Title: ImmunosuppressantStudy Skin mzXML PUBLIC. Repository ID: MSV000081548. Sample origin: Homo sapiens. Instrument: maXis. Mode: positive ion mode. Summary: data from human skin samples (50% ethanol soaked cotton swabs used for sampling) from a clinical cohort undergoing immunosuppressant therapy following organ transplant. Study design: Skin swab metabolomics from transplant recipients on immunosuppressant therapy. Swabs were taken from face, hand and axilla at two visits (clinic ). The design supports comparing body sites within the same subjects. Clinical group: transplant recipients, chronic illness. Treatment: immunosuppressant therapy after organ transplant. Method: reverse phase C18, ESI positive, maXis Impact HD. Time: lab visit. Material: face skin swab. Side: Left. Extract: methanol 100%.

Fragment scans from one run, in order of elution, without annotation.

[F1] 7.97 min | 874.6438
125.0940 3
131.0715 2
133.0865 6
153.0914 3
177.1137 3
219.1254 3
238.1224 2
293.2063 3
311.2523 4
311.2933 100
312.2973 19
313.3022 6
333.2181 2
340.3952 4
355.3198 3
372.2349 3
447.3031 3
449.3220 3
451.3311 3
505.3499 3
516.4955 3
631.3449 2
649.4035 3
857.6151 4
871.5383 7
871.5735 6
872.5556 6
874.6457 4

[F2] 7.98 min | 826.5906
89.0511 4
118.0906 3
123.1148 5
133.0848 9
150.1285 3
167.1064 4
181.1261 3
193.1576 3
215.1182 3
227.0291 3
227.1284 4
283.1572 4
305.2129 3
311.2944 100
312.3005 10
340.3925 16
341.3963 5
353.1226 3
355.3188 4
371.1985 4
389.2461 3
505.3574 4
513.3292 3
528.3583 4
813.5615 4
823.5019 3
823.5473 8
824.5997 4

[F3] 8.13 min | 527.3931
93.0701 9
95.0867 14
101.0617 9
123.1161 7
133.0939 8
142.9405 7
145.0938 8
147.1157 9
149.0569 7
155.0806 6
163.0849 7
191.1835 6
211.0969 9
229.0652 7
240.2447 6
253.2791 7
311.2616 9
311.2980 9
323.1463 9
353.3046 7
379.3501 6
382.2335 8
404.2514 8
417.2248 9
474.2772 8
482.3913 7
491.3773 10
527.3909 100

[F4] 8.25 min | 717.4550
97.0620 5
135.1152 6
184.0754 6
187.1466 7
189.1134 5
227.1282 14
249.1094 12
311.2921 6
377.2333 5
391.2534 7
397.2238 10
401.2297 6
411.3637 5
415.2370 7
455.3775 5
461.2150 15
497.3856 6
505.3586 6
509.3839 8
510.3857 7
533.3706 7
543.3661 5
559.3752 5
679.4791 5
701.4547 5
715.4548 20
715.5510 7
717.4548 100

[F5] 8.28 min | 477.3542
111.0434 3
111.0673 2
111.1156 2
133.1004 2
149.0930 3
157.0908 2
165.1254 2
171.0063 2
175.0824 2
175.1246 2
175.1516 1
197.1830 2
229.2063 2
261.2315 2
281.2477 2
318.2065 2
361.1990 1
362.1985 4
362.2397 3
364.2112 1
447.3387 2
474.3509 5
475.3453 3
477.3542 100

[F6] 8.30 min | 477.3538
111.0781 5
145.0984 4
149.1394 5
220.9934 3
225.0529 4
249.0681 5
250.0712 5
283.2600 2
284.2601 3
305.1314 3
306.1295 7
307.1322 6
308.1210 2
361.1878 5
362.1935 12
363.2048 4
364.2329 3
413.2726 3
418.2567 6
475.3007 4
477.3539 100

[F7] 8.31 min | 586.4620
109.0604 10
123.0817 34
129.0546 10
137.0982 12
151.0752 12
151.1109 13
153.0913 13
167.1036 17
183.1015 19
193.0883 20
195.0990 18
211.0944 14
216.1504 12
219.1514 11
229.1075 19
243.1205 11
247.1739 11
251.1408 20
263.1672 14
275.1646 14
293.1764 39
295.1794 19
329.1917 15
331.1566 15
333.1674 100
334.1696 15
411.3619 12
583.3707 21

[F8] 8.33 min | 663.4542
95.0843 11
184.0742 19
209.0765 7
211.0970 11
228.1335 8
237.1097 8
253.1460 6
267.1270 6
317.1804 6
319.1848 6
335.2719 7
383.1406 17
407.2064 9
439.1998 38
440.2079 14
475.3301 12
495.2658 100
496.2698 30
497.2693 7
505.3494 7
551.3268 69
552.3286 19
553.3336 17
607.3903 19
608.3900 15
660.4777 6
661.4650 30
663.4487 72

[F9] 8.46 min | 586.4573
101.0586 21
137.0922 21
139.0805 16
145.1023 16
149.0960 36
159.1152 16
165.0914 28
167.1090 39
183.1017 36
184.1062 22
193.0831 17
195.1025 18
205.1197 19
227.1317 35
229.1102 23
233.1170 27
233.1515 24
239.2355 19
247.1689 33
259.1323 18
275.1693 28
293.1759 29
294.1754 20
307.1860 26
331.1543 20
333.1700 100
377.2983 24
405.2932 16

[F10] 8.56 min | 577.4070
105.0503 10
111.0424 10
111.0826 9
126.0256 10
137.0917 9
151.0794 11
183.0638 11
187.1087 12
191.0987 10
195.0999 16
201.1659 13
233.1170 29
240.1430 10
242.1562 11
260.2365 17
275.1733 13
277.1424 15
292.1563 13
307.1868 26
317.1682 33
318.1756 18
319.1846 17
321.1633 16
325.2010 11
407.2441 10
489.3535 12
575.4269 13
577.4073 100

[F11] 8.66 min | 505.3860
93.0712 7
99.0438 6
135.1173 6
136.0773 6
137.0934 6
151.0792 6
174.0881 7
178.0624 8
219.1013 5
222.1972 6
235.1314 4
261.1437 4
283.2624 6
324.3358 6
343.3013 6
446.3588 7
503.2750 6
503.3622 12
505.3857 100

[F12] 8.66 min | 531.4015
98.0731 4
99.0419 4
107.0827 4
121.1003 4
122.0577 4
135.0803 4
139.0739 4
140.0623 4
143.1072 4
163.1103 4
165.1264 4
168.1179 4
181.1293 3
193.0691 4
193.1177 6
217.1113 3
235.1287 7
245.1370 4
248.1394 4
261.1464 4
274.8297 4
275.1625 100
276.1644 19
281.1214 6
396.9294 4
397.2151 4
427.2931 4
528.4326 6

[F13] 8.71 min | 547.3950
81.0691 5
93.0671 5
101.0615 6
107.0887 4
109.0627 4
133.0969 5
149.0947 9
155.1100 5
169.1261 6
191.1074 5
191.1380 5
207.1388 5
209.1258 6
217.1531 6
218.1280 5
235.1307 6
261.1445 10
262.1504 5
289.1794 5
295.2373 5
298.3477 6
307.1534 5
329.1408 6
369.3376 7
511.4265 10
511.9959 5
545.4212 17
547.3956 100

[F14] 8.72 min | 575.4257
83.0843 6
109.0652 5
123.0449 5
128.0273 6
171.1157 8
183.1037 6
191.1077 5
195.9963 5
213.1110 10
223.0891 5
231.1188 7
233.1173 6
250.1475 7
263.1308 5
289.1373 5
301.1723 5
317.1737 23
319.1877 100
320.1903 35
321.2002 5
329.2167 5
331.2287 5
515.4515 4
517.3954 5
559.3958 5
573.4089 11
573.4874 5
575.4255 77

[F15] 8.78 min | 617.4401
139.0745 2
145.1037 2
147.1176 2
149.1360 2
153.0910 2
227.1359 2
235.1273 2
255.2389 2
283.2644 5
284.2680 2
317.1739 2
319.1482 2
331.1525 7
332.1626 2
333.1671 15
334.1746 4
335.1848 2
363.2201 2
383.3810 3
393.3512 3
394.3581 2
409.3493 2
411.3630 3
449.3394 2
519.4284 2
615.4279 8
615.5855 2
617.4401 100

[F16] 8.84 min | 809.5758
87.0106 12
87.0427 33
125.0992 16
139.0739 10
149.1311 15
175.1319 31
177.0899 14
183.1199 12
203.1282 37
211.0945 10
211.1292 10
227.1256 27
261.1728 13
269.1685 14
283.2625 100
284.2674 27
295.1141 14
313.1540 11
341.1934 16
421.3606 10
475.2829 12
533.3313 12
561.4367 13
647.4628 12
805.5662 26
806.5749 25
807.5582 18
809.5775 22

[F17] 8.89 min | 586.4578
93.0682 14
95.0847 11
107.0868 9
111.1158 10
119.0830 14
121.0994 14
161.1006 11
165.0950 10
171.1160 10
181.0824 11
193.1217 11
203.1818 13
207.0992 12
249.1096 11
301.1383 27
302.1453 12
305.1728 10
316.1571 11
317.1733 62
318.1712 22
319.1845 23
397.3481 100
398.3495 46
411.2951 13
411.3644 66
412.3653 35
413.3643 9
484.1335 10

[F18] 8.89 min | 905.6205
89.0623 5
95.0816 6
133.0853 12
151.1102 5
177.1096 13
181.0832 6
181.1234 5
191.1040 7
209.1492 5
235.1677 6
283.2629 100
284.2671 19
287.1498 6
311.2952 72
312.2998 20
340.3926 5
368.4252 53
369.4289 20
393.2073 5
395.2043 5
511.8256 5
525.2947 7
562.4184 7
617.4503 6
901.6420 5
902.5988 11
903.1385 5
903.6238 13

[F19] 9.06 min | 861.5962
131.0700 8
133.0861 9
221.1330 7
223.0979 7
235.1537 8
239.1320 6
251.1276 7
277.1774 6
283.2645 100
284.2694 36
311.2948 65
312.2976 24
351.1905 9
353.2093 7
375.2054 7
389.2153 7
437.2328 8
525.2900 6
525.8699 7
547.3550 7
602.4484 7
603.4758 7
649.3972 7
857.6089 8
857.6605 7
858.5889 10
859.5811 29
861.5969 31

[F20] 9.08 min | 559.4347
95.0516 2
135.1199 2
150.0971 2
181.0863 2
183.0240 2
193.1241 3
205.1171 3
208.1055 2
211.1358 3
225.1910 4
231.2166 2
253.2090 3
259.1671 2
261.1482 8
273.1458 2
274.1440 2
275.1620 100
276.1644 18
277.1723 3
279.1601 2
283.2667 4
284.2706 2
285.2506 2
301.1726 3
305.1719 2
403.2397 2
557.4175 4
559.4319 20

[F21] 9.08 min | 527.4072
95.0840 13
109.0680 8
112.0843 11
113.0621 7
145.0987 10
149.0984 14
149.1301 9
153.0909 15
181.0863 8
193.1205 8
195.1310 8
203.1141 9
217.0823 8
217.1183 14
241.1177 7
243.0063 10
243.1373 100
243.2082 9
244.1386 11
245.1219 9
245.1535 14
282.2650 10
284.1216 8
286.2673 8
437.2605 8
524.5946 12
525.3989 7
527.4064 45

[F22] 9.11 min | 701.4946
167.1081 5
191.1116 7
223.0923 9
261.1467 6
287.1365 5
309.2799 10
347.1849 5
375.2562 5
387.2530 6
388.2580 9
389.2313 5
391.2271 5
401.2276 11
403.2510 14
415.2058 9
416.2130 7
417.2258 58
418.2292 15
419.2422 8
429.2760 5
446.2661 5
459.3844 7
643.4212 5
645.4134 5
645.4514 6
698.4792 5
699.4798 30
701.4955 100

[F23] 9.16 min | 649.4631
111.0791 9
125.0658 8
127.1124 9
147.1155 7
155.1001 6
211.0943 21
211.1486 7
227.1302 7
233.0869 6
263.1309 6
283.2641 6
333.1665 6
334.1716 11
335.1830 11
362.2362 6
371.2442 8
373.2420 7
391.2455 6
393.2212 27
394.2344 6
439.3776 14
461.3667 8
505.3484 13
506.3588 6
535.3198 6
646.4719 60
647.4783 51
649.4623 100

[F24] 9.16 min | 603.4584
77.0411 4
112.0792 3
115.0801 3
135.0767 3
149.1320 4
151.1144 7
173.1328 3
183.0607 3
198.0901 4
259.1635 5
271.2261 3
291.1597 3
293.2097 4
311.2610 4
317.1730 8
318.1783 7
319.0705 3
319.1879 100
320.1891 18
322.3193 4
329.2303 4
345.2069 7
395.3615 4
533.4172 3
575.4468 3
601.4471 9
601.5258 5
603.4564 34

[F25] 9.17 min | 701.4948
135.0824 7
181.0830 8
189.1130 12
207.0986 9
233.0980 11
235.1315 10
255.2296 8
291.1562 7
309.2805 23
343.2282 12
361.2343 11
379.2534 17
389.0924 7
401.2289 8
403.2436 10
415.2097 15
417.2265 72
418.2213 13
419.2444 12
445.2556 9
519.3129 8
559.3975 8
563.4213 8
645.4460 18
698.4834 8
698.5797 7
699.4872 23
701.4944 100

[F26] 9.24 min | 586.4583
101.0597 24
109.1026 17
111.0828 18
121.0987 27
137.0624 19
147.0434 24
149.0943 32
151.1143 24
152.1245 18
163.1144 22
167.1088 88
168.1109 18
191.1095 28
192.1138 45
207.0617 18
209.1171 100
210.1209 21
275.1286 22
291.1881 18
299.1656 32
301.1790 69
302.1842 24
303.1560 24
303.1929 32
304.1925 17
397.3679 20
411.3754 20
586.4584 36

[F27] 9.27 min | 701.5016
166.0834 4
177.0861 6
196.0667 4
209.1553 5
221.1170 6
249.1101 4
309.2824 25
361.2453 5
373.2317 6
377.2353 4
385.2282 5
389.1861 5
401.2306 9
405.2201 6
415.2093 8
415.2805 7
416.2840 7
417.2263 72
418.2296 26
419.2378 13
429.2623 4
443.2815 10
443.3520 10
445.2574 5
485.3664 5
631.4868 5
699.4885 22
701.4972 100

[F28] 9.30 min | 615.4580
97.0639 9
111.0814 10
114.0996 9
149.0956 9
179.0699 8
179.1801 8
181.0858 9
196.1192 8
257.2464 8
301.1399 70
302.1429 14
303.1530 9
307.1915 18
313.2784 11
317.1710 100
318.1781 12
319.1899 17
325.2400 9
332.2102 8
333.2062 9
343.2489 14
357.1929 9
411.3731 11
455.3784 8
582.4766 9
612.4193 10
613.4513 43
615.4570 39

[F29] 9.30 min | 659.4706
193.1603 11
213.1627 9
249.1094 23
283.2628 11
315.1557 9
319.1880 29
320.1978 9
331.1527 10
333.1646 19
334.1660 13
345.2101 31
345.2461 16
346.2137 13
347.2070 8
347.2159 9
361.2379 14
375.2236 18
389.2296 9
401.2265 17
401.2697 9
403.2411 10
411.3488 9
417.3326 10
547.3866 8
612.2177 8
656.5032 16
657.4792 38
659.4780 100

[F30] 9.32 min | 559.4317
107.0923 7
127.0831 7
133.1066 5
134.1096 6
135.0822 5
151.1131 5
159.1187 6
169.0474 5
175.1403 6
231.0944 7
232.9965 5
233.1139 100
234.1156 23
235.1274 8
237.1029 5
244.1148 6
251.1270 20
261.1482 6
263.1574 7
273.1501 6
282.2872 5
293.1740 7
313.1609 6
367.2029 6
381.2286 5
556.4415 8
557.4382 12
559.4347 26

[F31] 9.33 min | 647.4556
125.0612 4
127.1140 4
143.1044 4
157.1054 4
165.0863 4
189.1149 5
217.1994 4
226.0874 4
255.1537 4
313.2026 6
319.1867 6
325.3185 4
335.1843 8
346.2015 4
347.2213 10
353.1831 4
361.2343 11
369.2311 5
370.2325 4
387.2393 7
391.2094 17
392.2080 5
415.3158 5
423.1691 4
527.3957 4
644.4774 7
645.4697 66
647.4496 100

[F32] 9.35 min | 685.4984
135.1169 6
137.0914 6
149.0958 8
168.0813 5
176.1203 6
193.1600 5
209.1164 5
249.1072 8
269.1342 5
281.2509 7
291.1566 5
309.1729 5
311.2941 9
317.1695 7
345.2329 6
359.0297 6
375.2156 8
377.2235 7
399.2124 15
401.2285 100
402.2302 25
403.2423 21
403.2906 5
429.2647 7
682.5659 14
683.4888 22
683.6318 6
685.5011 68

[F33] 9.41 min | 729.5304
133.0865 9
147.1040 13
151.1138 10
291.1496 9
305.1670 10
319.1872 9
349.1977 9
361.2416 11
380.2357 9
389.2110 10
389.2250 12
401.2339 10
403.2512 12
415.2056 13
417.2245 79
418.2275 27
445.2535 13
447.2639 10
473.2818 14
474.2913 9
559.4361 14
564.5282 9
671.4958 9
673.4752 9
706.4788 9
726.5814 18
727.5120 20
729.5285 100

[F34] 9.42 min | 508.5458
87.0444 6
93.0646 4
121.1094 5
122.0712 4
123.0438 4
165.0904 4
191.0715 4
255.2899 5
256.2661 16
257.2668 3
277.1644 4
281.1422 4
284.3005 8
285.3027 4
338.3721 5
340.3788 5
351.1804 4
361.2001 4
366.4191 4
375.2161 4
385.3019 8
447.2876 2
469.3767 4
492.5526 6
508.5462 100

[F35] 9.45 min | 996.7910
117.0945 1
133.0861 2
160.1207 1
163.0521 1
193.1267 1
239.2366 1
255.2337 7
281.2452 2
282.9010 1
283.2639 100
284.2052 1
284.2676 19
285.2709 4
286.2636 1
299.2590 1
311.2953 10
312.2978 2
327.2907 3
328.2959 2
333.1976 1
387.2378 2
409.2644 1
547.4187 1
641.5167 1
657.4725 1
994.6930 1
994.7718 2
996.7952 8

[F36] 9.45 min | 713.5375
111.0824 9
124.0846 11
151.1125 9
207.1340 9
227.1961 11
255.2317 15
261.1102 9
283.2609 16
346.2058 17
361.2316 8
399.2128 17
401.2313 65
402.2373 30
403.2467 21
405.2270 12
413.2740 9
417.2263 9
427.2487 13
429.2633 49
430.2665 28
431.2782 20
455.2727 10
457.2894 11
457.3676 9
459.3097 10
709.5959 10
711.5136 26
713.5449 100

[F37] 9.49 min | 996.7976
107.0788 4
115.1083 4
121.0984 4
133.0896 6
151.1100 6
153.0638 5
193.1240 5
223.1129 4
233.1587 4
239.2369 5
255.2314 15
283.2648 100
284.2668 12
285.2680 7
291.1942 4
311.2974 15
312.3075 5
321.2024 6
368.4282 4
405.3294 6
433.2477 4
629.4695 5
663.4409 4
684.5021 4
729.5355 4
982.1263 5
994.6975 7
996.7914 16

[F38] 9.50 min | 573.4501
97.0642 5
105.0709 4
176.1141 4
181.0864 5
197.0720 4
227.2010 39
228.2058 5
233.1158 100
234.0837 4
234.1184 16
234.1512 5
235.1249 5
251.0313 3
251.1280 4
256.2676 6
259.1287 4
261.1453 15
263.1633 9
283.2624 4
289.1760 3
291.1959 29
292.2070 5
368.4498 4
409.2607 4
413.3843 4
420.2717 4
571.4986 4
573.4485 60

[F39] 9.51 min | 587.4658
95.0833 3
119.0841 3
145.1013 3
191.1012 4
195.1199 3
223.0714 3
261.1473 12
262.1514 4
271.8704 3
275.1624 100
276.1664 21
277.1738 6
281.2510 4
303.1916 3
329.2497 4
333.1985 4
342.1151 3
342.3067 3
418.2636 5
442.3552 3
474.3177 6
475.3087 4
511.2955 3
530.3887 4
531.3752 7
584.4733 3
585.4576 7
587.4644 14

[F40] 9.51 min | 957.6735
87.0454 52
115.0742 18
117.0940 32
123.0788 16
157.1219 22
165.0878 23
173.1568 28
203.1291 47
233.1764 19
255.2348 23
261.1685 21
263.1740 16
283.2628 87
284.2661 100
291.1637 19
311.3049 16
319.2055 16
327.1906 15
377.2516 21
487.3739 16
533.3330 16
673.4294 16
890.1017 15
953.6921 32
953.7446 21
954.7007 29
955.6772 40
955.7216 43

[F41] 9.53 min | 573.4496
102.0513 2
113.0578 2
121.1086 2
124.0904 2
153.1278 2
159.1194 2
181.0809 2
195.1476 2
227.2003 14
233.1158 100
233.2103 2
234.1186 13
235.1253 4
247.1307 2
251.1278 4
252.1226 2
261.1438 7
262.1496 2
263.1595 9
283.2670 2
284.2491 2
289.1756 3
291.1935 11
292.1968 4
294.3152 2
317.2812 2
350.2999 2
573.4473 24

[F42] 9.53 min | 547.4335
81.0712 6
101.0779 6
124.0873 8
135.1176 6
137.1203 6
144.9837 7
177.1274 5
193.0851 6
193.1236 5
217.1182 6
237.1591 7
247.1116 6
263.1620 100
264.1648 36
264.2691 5
298.3511 4
323.1419 7
329.1420 6
379.1762 8
501.3758 5
545.4008 10
547.4331 38

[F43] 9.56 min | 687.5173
133.0835 15
219.1388 17
253.1432 14
281.2444 12
283.2627 19
295.2677 12
309.2813 15
319.1848 11
345.2051 15
359.2127 11
361.2388 22
375.2159 28
377.2305 74
378.2347 17
391.2447 19
401.2301 18
403.2443 94
404.2492 35
405.2512 12
431.2775 14
501.3838 16
502.3945 14
571.4371 24
627.4435 15
671.5211 12
685.4386 21
685.5005 43
687.5143 100

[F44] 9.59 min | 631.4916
95.0500 4
99.0421 4
123.0463 4
133.0974 7
147.1281 4
149.0936 4
153.0933 4
163.0699 5
195.1059 4
201.0927 4
209.0777 5
283.2639 31
284.2667 6
303.1622 5
307.1913 12
317.1724 12
319.1883 100
320.1919 18
321.1667 4
345.2004 6
346.1848 4
347.2184 15
413.3031 5
514.3920 4
628.7625 5
629.4775 13
629.5533 5
631.4902 28

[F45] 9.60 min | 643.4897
111.0825 6
147.1155 5
151.1109 11
157.1011 6
167.1095 6
179.0926 6
179.1113 6
195.0698 5
207.1406 7
283.2589 5
317.1731 100
318.1761 20
319.1850 6
333.2006 17
342.3470 7
345.2394 6
346.2268 5
357.2066 8
359.2190 12
360.2187 8
361.2355 22
362.2429 7
526.3727 5
561.4631 6
641.4324 10
641.4938 6
641.5739 6
643.4880 52

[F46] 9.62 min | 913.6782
133.0860 9
149.0968 5
177.1126 7
191.1076 6
235.1270 6
255.2327 20
263.1625 5
277.1293 5
283.2635 100
284.2657 35
297.2743 6
333.2004 6
351.2135 5
401.2385 6
435.2800 6
614.4170 6
615.4260 5
627.3948 7
629.4053 6
631.4189 8
659.5098 7
797.5903 5
909.6302 7
909.7537 5
910.6553 6
910.7303 6
911.6565 26
913.6860 84

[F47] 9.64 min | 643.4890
97.0679 6
107.0868 5
109.0972 5
123.0674 5
155.0929 6
177.1627 6
186.1427 7
196.1058 9
221.1150 9
245.1463 6
253.2147 6
283.2593 5
285.0718 5
315.1550 7
317.1720 100
318.1789 25
333.2041 15
333.2511 5
357.2046 6
359.2205 13
361.2397 23
417.3322 6
525.3623 6
573.4489 10
640.4156 7
641.4667 11
641.5070 13
643.4855 34

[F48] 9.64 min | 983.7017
87.0447 26
117.0943 22
155.1053 13
175.1293 13
203.1264 17
207.1409 12
233.1754 16
237.1556 12
261.1698 14
283.2637 38
284.2624 28
285.2681 22
291.2122 13
311.2973 38
312.3001 14
368.4239 15
415.2751 14
487.3164 18
499.2929 13
533.3331 14
591.3588 15
697.4670 13
720.4773 15
759.5067 13
979.7315 19
981.6312 83
981.7408 37
982.1346 100

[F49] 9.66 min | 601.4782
98.0729 3
107.0743 3
139.0833 3
151.0814 4
161.1322 3
165.0666 3
195.1000 3
227.0888 4
261.1455 100
261.2155 3
262.1160 3
262.1480 24
263.1229 3
263.1616 8
281.2512 4
289.1764 5
295.2613 3
318.3026 3
319.1911 5
343.2253 6
345.1999 4
347.2152 4
426.1775 3
446.3614 3
541.4310 4
542.4234 3
599.4586 4
601.4785 54

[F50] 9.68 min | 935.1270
87.0422 3
109.1012 5
117.0905 4
133.0877 4
177.1126 7
199.0977 4
211.0887 4
221.1398 3
227.1365 4
233.1497 4
251.1312 4
261.1281 4
265.1472 4
277.1815 4
283.2625 100
284.2667 27
287.1487 6
309.2799 5
311.2915 7
331.1767 4
368.4199 4
507.2788 4
597.4062 4
619.3416 4
675.4602 5
931.6730 15
932.2069 5
932.6795 5

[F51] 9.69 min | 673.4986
95.0851 8
181.0855 8
235.1253 6
261.1446 6
269.2400 7
283.2614 54
284.2676 12
309.2773 10
311.2934 35
312.2971 7
317.1700 15
319.1808 6
333.1686 30
345.2028 21
347.2131 6
359.2162 12
361.2347 31
362.2453 6
363.2168 8
387.2263 8
388.2108 10
388.2587 6
389.2309 10
403.2528 8
555.4307 6
671.4924 15
671.5219 33
673.4997 100
